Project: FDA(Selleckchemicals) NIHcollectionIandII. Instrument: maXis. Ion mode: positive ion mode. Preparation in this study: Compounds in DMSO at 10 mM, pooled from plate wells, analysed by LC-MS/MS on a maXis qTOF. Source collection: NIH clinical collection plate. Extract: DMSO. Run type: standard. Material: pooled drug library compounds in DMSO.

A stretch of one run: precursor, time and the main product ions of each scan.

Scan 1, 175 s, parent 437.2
very strong (> 50 %):
437.2
medium (4–15 %):
418.0, 386.4, 376.1, 355.9, 262.2, 230.1, 229.1, 208.0, 164.1

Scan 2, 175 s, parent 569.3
very strong (> 50 %):
569.3
medium (4–15 %):
567.3, 479.9, 468.1, 434.0, 351.0, 306.9, 250.1, 230.1, 84.4

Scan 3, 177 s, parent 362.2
very strong (> 50 %):
362.2
medium (4–15 %):
360.2, 359.7, 188.6, 177.1, 158.1, 155.1, 145.4, 133.1, 124.1

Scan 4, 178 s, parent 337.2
very strong (> 50 %):
337.2, 200.1
strong (15–50 %):
335.2, 201.1, 159.1
medium (4–15 %):
319.2, 265.1, 202.1, 160.1, 147.1

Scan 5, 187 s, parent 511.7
very strong (> 50 %):
160.0
strong (15–50 %):
511.7, 502.7, 433.2, 432.7, 432.2, 333.1, 324.1, 150.1
medium (4–15 %):
162.0

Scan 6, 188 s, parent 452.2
very strong (> 50 %):
452.2
strong (15–50 %):
344.2, 290.2, 247.1
medium (4–15 %):
452.1, 345.2, 332.6, 328.1, 163.0, 84.0

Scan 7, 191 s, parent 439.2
very strong (> 50 %):
439.2
strong (15–50 %):
302.1
medium (4–15 %):
301.2, 256.1, 228.1, 178.1
weak (≤ 4 %):
304.1, 179.1, 134.1, 117.1

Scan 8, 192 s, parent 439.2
very strong (> 50 %):
439.2
strong (15–50 %):
302.1
medium (4–15 %):
381.9, 340.9, 257.1, 256.1, 234.1, 228.1, 178.1, 130.1

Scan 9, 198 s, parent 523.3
very strong (> 50 %):
523.3
medium (4–15 %):
523.4, 498.5, 438.0, 431.6, 259.1, 240.2, 193.1, 137.1, 132.1

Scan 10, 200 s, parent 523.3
very strong (> 50 %):
523.3
strong (15–50 %):
521.3
medium (4–15 %):
481.2, 458.1, 367.2
weak (≤ 4 %):
485.3, 466.0, 349.2, 225.1, 127.1

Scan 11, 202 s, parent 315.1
very strong (> 50 %):
315.1
strong (15–50 %):
244.1, 216.1, 160.0
medium (4–15 %):
230.1, 202.0, 201.0, 176.0, 150.0, 146.0

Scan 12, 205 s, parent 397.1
very strong (> 50 %):
397.1
strong (15–50 %):
313.1, 282.1, 229.0
medium (4–15 %):
379.1, 351.1, 319.1, 307.1, 283.1, 219.1

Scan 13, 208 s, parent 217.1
very strong (> 50 %):
217.1
strong (15–50 %):
202.0, 174.0
medium (4–15 %):
217.1, 203.0, 189.1, 175.0, 161.1, 157.0, 118.0

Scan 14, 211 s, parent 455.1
very strong (> 50 %):
239.0
strong (15–50 %):
257.0, 240.0
medium (4–15 %):
241.0, 239.2, 211.1, 208.5, 119.2, 70.7, 69.1

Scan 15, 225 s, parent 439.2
very strong (> 50 %):
439.2
weak (≤ 4 %):
437.7, 437.2, 436.7, 423.5, 405.1, 333.1, 251.0, 239.1, 119.0

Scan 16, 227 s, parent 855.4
very strong (> 50 %):
439.2
strong (15–50 %):
855.4, 457.2, 440.2
medium (4–15 %):
458.2, 441.2
weak (≤ 4 %):
853.4, 480.2, 437.3, 379.2

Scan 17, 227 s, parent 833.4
very strong (> 50 %):
417.2
strong (15–50 %):
418.2, 399.2, 339.2
medium (4–15 %):
400.2, 321.2, 303.2, 253.2, 161.1, 135.1

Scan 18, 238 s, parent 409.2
very strong (> 50 %):
409.2
medium (4–15 %):
409.2, 289.1
weak (≤ 4 %):
377.9, 369.4, 352.7, 296.9, 265.0, 191.1, 163.1

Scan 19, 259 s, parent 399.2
very strong (> 50 %):
353.2, 209.1
strong (15–50 %):
399.2, 354.2, 325.2, 210.1, 161.1, 160.1, 138.1, 117.1

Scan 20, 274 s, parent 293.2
very strong (> 50 %):
293.2
medium (4–15 %):
293.4, 293.1, 291.2, 255.0, 252.0, 236.1, 228.0, 159.0, 97.0

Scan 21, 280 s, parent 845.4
very strong (> 50 %):
434.2
strong (15–50 %):
435.2
medium (4–15 %):
436.2, 416.2, 354.2
weak (≤ 4 %):
456.2, 435.2, 417.2, 372.2, 355.2

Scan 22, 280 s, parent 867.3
very strong (> 50 %):
456.2
strong (15–50 %):
457.2
medium (4–15 %):
575.0, 458.2, 456.3, 421.8, 412.2, 396.1, 300.7, 133.0

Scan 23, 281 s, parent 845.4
very strong (> 50 %):
434.2
strong (15–50 %):
435.2
medium (4–15 %):
436.2, 416.2, 354.2
weak (≤ 4 %):
438.2, 437.2, 417.2, 355.2, 329.2

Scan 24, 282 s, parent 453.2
very strong (> 50 %):
453.2
weak (≤ 4 %):
451.5, 431.3, 424.0, 421.2, 394.2, 304.9, 290.1, 267.1, 180.7

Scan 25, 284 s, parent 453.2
very strong (> 50 %):
453.2
weak (≤ 4 %):
305.9, 133.0, 110.5

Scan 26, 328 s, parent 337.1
very strong (> 50 %):
337.1
medium (4–15 %):
335.2, 313.2, 298.3, 255.9, 249.0, 242.9, 225.1, 200.5, 180.0

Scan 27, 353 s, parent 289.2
very strong (> 50 %):
289.2
strong (15–50 %):
233.1
medium (4–15 %):
287.2, 284.9, 271.9, 258.6, 226.9, 177.0, 145.9, 98.9

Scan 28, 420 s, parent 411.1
very strong (> 50 %):
411.1
medium (4–15 %):
409.4, 409.3, 391.0, 354.9, 309.1, 301.1, 227.8, 219.2, 118.7

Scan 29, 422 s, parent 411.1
very strong (> 50 %):
411.1
medium (4–15 %):
411.3, 371.2, 301.1, 290.1, 97.1
weak (≤ 4 %):
391.2, 335.3, 330.8, 177.6

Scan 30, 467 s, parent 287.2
very strong (> 50 %):
287.2
medium (4–15 %):
209.2, 206.2, 200.1, 199.1, 197.0, 192.1, 181.1, 143.4, 121.1

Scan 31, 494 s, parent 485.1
very strong (> 50 %):
485.1
weak (≤ 4 %):
485.3, 455.8, 409.8, 408.9, 315.9, 297.1, 285.2, 263.2, 231.9

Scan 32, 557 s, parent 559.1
very strong (> 50 %):
559.1
weak (≤ 4 %):
559.4, 556.9, 526.3, 525.3, 504.1, 489.0, 356.9, 354.9, 203.1

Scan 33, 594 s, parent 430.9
very strong (> 50 %):
227.0
medium (4–15 %):
429.1, 415.3, 372.3, 368.2, 229.0, 228.0, 159.3, 159.0, 108.0

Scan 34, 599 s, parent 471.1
very strong (> 50 %):
471.1
strong (15–50 %):
471.3, 172.1
medium (4–15 %):
468.3, 271.0, 268.0, 174.1, 170.1, 116.1, 54.1

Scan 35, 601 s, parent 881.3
very strong (> 50 %):
473.1, 471.1
strong (15–50 %):
475.1
medium (4–15 %):
881.6, 474.1, 472.1, 271.0, 227.0, 172.1
weak (≤ 4 %):
881.6

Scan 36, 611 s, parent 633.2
very strong (> 50 %):
633.2
strong (15–50 %):
430.9, 362.9, 227.0
medium (4–15 %):
631.4, 598.9, 498.9, 159.0, 116.6, 105.5

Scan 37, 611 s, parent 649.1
very strong (> 50 %):
649.1
strong (15–50 %):
159.0
medium (4–15 %):
510.8, 447.9, 430.9, 346.2, 328.9, 324.2, 226.9, 107.0

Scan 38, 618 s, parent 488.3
very strong (> 50 %):
488.3
medium (4–15 %):
485.1, 484.6, 419.3, 352.9, 245.2, 227.0, 218.9, 216.9, 148.9

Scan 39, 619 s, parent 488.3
very strong (> 50 %):
488.3
medium (4–15 %):
486.4, 485.9, 485.3, 477.8, 352.9, 351.2, 227.0, 216.9, 86.0

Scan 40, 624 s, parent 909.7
very strong (> 50 %):
227.0
strong (15–50 %):
909.6, 770.9, 634.9
medium (4–15 %):
838.8, 730.7, 566.9, 430.9, 228.0, 159.0

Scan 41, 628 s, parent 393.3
very strong (> 50 %):
393.3
medium (4–15 %):
393.2, 318.7, 288.3, 276.0, 159.0

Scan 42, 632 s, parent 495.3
very strong (> 50 %):
227.0
strong (15–50 %):
294.9, 159.0
medium (4–15 %):
495.3, 492.6, 410.8, 363.9, 351.2, 291.9, 228.0

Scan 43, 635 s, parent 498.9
very strong (> 50 %):
227.0
strong (15–50 %):
362.9, 159.0
medium (4–15 %):
496.8, 496.3, 430.9, 294.9, 251.1, 229.0, 228.0

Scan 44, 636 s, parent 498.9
very strong (> 50 %):
227.0
medium (4–15 %):
497.3, 497.3, 496.3, 495.6, 373.2, 362.9, 228.0, 160.8, 159.0

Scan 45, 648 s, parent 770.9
very strong (> 50 %):
498.9, 227.0
strong (15–50 %):
702.9, 634.9, 567.9, 566.9, 430.9, 362.9, 159.0
medium (4–15 %):
499.9

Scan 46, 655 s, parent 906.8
very strong (> 50 %):
227.0
strong (15–50 %):
770.9, 634.9, 498.9, 430.9, 362.9
medium (4–15 %):
702.9, 566.9, 228.0, 159.0

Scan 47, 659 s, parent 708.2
very strong (> 50 %):
708.2
strong (15–50 %):
227.0
medium (4–15 %):
596.3, 573.1, 403.4, 311.7, 237.0, 232.2, 229.0, 159.0

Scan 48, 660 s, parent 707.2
very strong (> 50 %):
707.2
medium (4–15 %):
704.5, 630.4, 432.9, 431.9, 430.9, 362.9, 298.9, 227.0
weak (≤ 4 %):
363.9

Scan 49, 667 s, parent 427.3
very strong (> 50 %):
227.0
strong (15–50 %):
427.3
medium (4–15 %):
361.2, 357.2, 294.9, 229.0, 198.7, 168.1, 159.0

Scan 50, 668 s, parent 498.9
very strong (> 50 %):
227.0
strong (15–50 %):
294.9, 159.0
medium (4–15 %):
497.3, 496.2, 430.9, 363.9, 362.9, 228.0, 153.1

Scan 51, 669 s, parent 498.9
very strong (> 50 %):
227.0
strong (15–50 %):
362.9, 229.0, 159.0
medium (4–15 %):
496.8, 496.8, 495.6, 430.9, 113.4, 45.0

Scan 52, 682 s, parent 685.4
very strong (> 50 %):
685.4
medium (4–15 %):
685.5, 665.8, 665.4, 569.2, 430.9, 366.0, 294.9, 227.0, 118.2

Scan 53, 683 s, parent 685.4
very strong (> 50 %):
685.4
medium (4–15 %):
453.3, 227.0, 159.0
weak (≤ 4 %):
511.6, 463.3, 362.9, 294.9, 241.1, 91.0

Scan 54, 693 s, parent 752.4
very strong (> 50 %):
711.4, 710.4, 709.4
strong (15–50 %):
712.4, 227.0
medium (4–15 %):
693.4, 686.5, 636.0, 362.9, 159.0

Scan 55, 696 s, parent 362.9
very strong (> 50 %):
227.0, 159.0
medium (4–15 %):
363.3, 363.2, 361.1, 228.0, 204.1, 160.0, 158.8, 117.1

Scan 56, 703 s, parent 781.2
very strong (> 50 %):
781.2
strong (15–50 %):
227.0
medium (4–15 %):
779.5, 665.6, 515.9, 514.9, 449.9, 379.9, 362.9, 159.0

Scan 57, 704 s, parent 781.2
very strong (> 50 %):
781.2
strong (15–50 %):
227.0
medium (4–15 %):
779.5, 498.9, 430.9, 426.9, 384.5, 364.9, 159.0, 119.6

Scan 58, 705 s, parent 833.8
very strong (> 50 %):
227.0
strong (15–50 %):
770.8, 702.9, 566.9, 430.9, 362.9, 294.9
medium (4–15 %):
634.9, 498.9, 159.0

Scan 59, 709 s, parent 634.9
very strong (> 50 %):
430.9, 362.9, 227.0
strong (15–50 %):
363.9, 159.0
medium (4–15 %):
634.9, 631.5, 531.1, 431.9, 365.0

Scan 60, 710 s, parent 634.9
very strong (> 50 %):
430.9, 362.9, 227.0, 159.0
strong (15–50 %):
566.9
medium (4–15 %):
498.9, 432.9, 363.9, 294.9, 229.0

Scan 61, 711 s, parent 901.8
very strong (> 50 %):
227.0
strong (15–50 %):
770.9, 634.9, 430.9, 362.9, 159.0
medium (4–15 %):
626.8, 498.9, 264.3, 263.1

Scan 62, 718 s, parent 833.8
very strong (> 50 %):
227.0
strong (15–50 %):
702.9, 634.9, 566.9, 430.9, 159.0
medium (4–15 %):
498.9, 406.3, 362.9, 294.9

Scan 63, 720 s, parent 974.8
very strong (> 50 %):
362.9, 227.0
strong (15–50 %):
838.8, 770.9, 702.9, 634.9, 566.9, 430.9, 294.9
medium (4–15 %):
159.0

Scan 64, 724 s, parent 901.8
very strong (> 50 %):
227.0
strong (15–50 %):
702.9, 634.9, 498.9, 362.9
medium (4–15 %):
770.9, 635.9, 430.9, 422.9, 420.9

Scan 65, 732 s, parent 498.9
very strong (> 50 %):
227.0
strong (15–50 %):
362.9
medium (4–15 %):
496.6, 495.6, 495.6, 430.9, 294.9, 228.0, 159.0, 137.1

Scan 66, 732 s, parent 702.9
very strong (> 50 %):
430.9, 227.0
strong (15–50 %):
566.9, 498.9, 362.9, 159.0
medium (4–15 %):
499.9, 431.9, 294.9, 228.0

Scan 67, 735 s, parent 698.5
very strong (> 50 %):
566.9, 430.9, 227.0
strong (15–50 %):
634.9, 498.9, 362.9
medium (4–15 %):
698.5, 698.5, 696.6, 311.3

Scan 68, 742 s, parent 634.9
very strong (> 50 %):
430.9, 362.9, 226.9, 159.0
strong (15–50 %):
498.9
medium (4–15 %):
566.9, 419.2, 363.9, 294.9, 228.0

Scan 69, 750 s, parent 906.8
very strong (> 50 %):
227.0
strong (15–50 %):
770.8, 702.9, 634.9, 566.9, 498.9, 430.9, 362.9
medium (4–15 %):
294.9, 159.0

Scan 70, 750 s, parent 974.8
very strong (> 50 %):
227.0
strong (15–50 %):
838.8, 770.8, 702.9, 634.9, 566.9, 430.9, 362.9
medium (4–15 %):
228.0, 159.0

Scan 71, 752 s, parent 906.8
very strong (> 50 %):
227.0
strong (15–50 %):
770.9, 702.9, 634.9, 362.9, 159.0
medium (4–15 %):
838.8, 771.9, 498.9, 430.9

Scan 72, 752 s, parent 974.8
very strong (> 50 %):
227.0
strong (15–50 %):
838.8, 770.9, 702.9, 566.9, 430.9, 362.9, 294.9, 159.0
medium (4–15 %):
839.8
